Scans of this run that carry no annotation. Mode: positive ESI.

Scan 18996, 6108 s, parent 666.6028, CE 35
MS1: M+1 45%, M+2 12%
**very strong (above 60% of base peak)** 649.589
**medium (5-25%)** 389.289	417.128	430.145	436.215	497.876	504.767	573.699	619.877	623.973	635.473	636.947	648.530	650.492

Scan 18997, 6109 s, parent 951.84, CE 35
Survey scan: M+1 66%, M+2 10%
**very strong (above 60% of base peak)** 935.833
**strong (25-60%)** 870.156
**medium (5-25%)** 300.988	431.093	606.450	777.477	797.279	803.002	853.438	902.630	918.582	923.583
**weak (below 5%)** 706.527	934.799

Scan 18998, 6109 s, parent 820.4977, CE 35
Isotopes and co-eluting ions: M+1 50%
**very strong (above 60% of base peak)** 699.368	803.348
**medium (5-25%)** 397.382	486.848	595.189	611.206	661.761	762.795	765.891	774.404
**weak (below 5%)** 295.092	325.253	329.091	533.511

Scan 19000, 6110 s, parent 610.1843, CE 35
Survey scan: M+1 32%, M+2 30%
**very strong (above 60% of base peak)** 355.079
**strong (25-60%)** 356.173
**medium (5-25%)** 267.097	268.018	281.166	370.951	592.356
**weak (below 5%)** 221.129	281.993	371.935	578.140	593.475

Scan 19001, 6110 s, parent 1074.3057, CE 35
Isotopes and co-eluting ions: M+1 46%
**very strong (above 60% of base peak)** 631.512	887.966
**strong (25-60%)** 709.509	894.655	1029.858

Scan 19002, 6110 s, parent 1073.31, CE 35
**very strong (above 60% of base peak)** 653.687
**strong (25-60%)** 868.430

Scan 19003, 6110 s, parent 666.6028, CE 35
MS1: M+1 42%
**very strong (above 60% of base peak)** 525.289	625.844
**strong (25-60%)** 446.265	613.759	632.408	635.243	636.193	649.059
**medium (5-25%)** 397.027	403.223	443.458	458.199	605.614	631.365

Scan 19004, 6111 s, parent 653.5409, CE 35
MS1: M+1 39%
**very strong (above 60% of base peak)** 635.732
**strong (25-60%)** 599.642	635.013
**medium (5-25%)** 215.017	323.297	341.216	344.954	363.329	401.245	413.284	439.021	442.892	492.103	617.340

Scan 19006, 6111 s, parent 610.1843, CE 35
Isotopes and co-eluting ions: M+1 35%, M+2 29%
**very strong (above 60% of base peak)** 355.131
**strong (25-60%)** 356.116
**medium (5-25%)** 267.076	268.104	281.158	592.664
**weak (below 5%)** 221.047	282.079	371.296	372.167	415.156	416.212	577.893	593.575

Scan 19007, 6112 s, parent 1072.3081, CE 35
**very strong (above 60% of base peak)** 934.612	983.432
**strong (25-60%)** 847.157

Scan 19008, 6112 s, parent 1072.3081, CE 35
**very strong (above 60% of base peak)** 358.795	1024.769	1057.322
**strong (25-60%)** 709.747	872.877	937.918	1006.721	1010.668
**medium (5-25%)** 807.477

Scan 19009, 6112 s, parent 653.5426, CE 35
**very strong (above 60% of base peak)** 635.686
**strong (25-60%)** 215.061	401.271
**medium (5-25%)** 190.916	383.437	388.799	410.930	443.499	471.454	497.170	586.555	593.431	604.643	625.088

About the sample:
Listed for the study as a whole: food metagenome, blank sample
Instrument: LTQ-FT (Thermo Fisher Scientific)
This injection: organism: food metagenome; food: Honey
Title: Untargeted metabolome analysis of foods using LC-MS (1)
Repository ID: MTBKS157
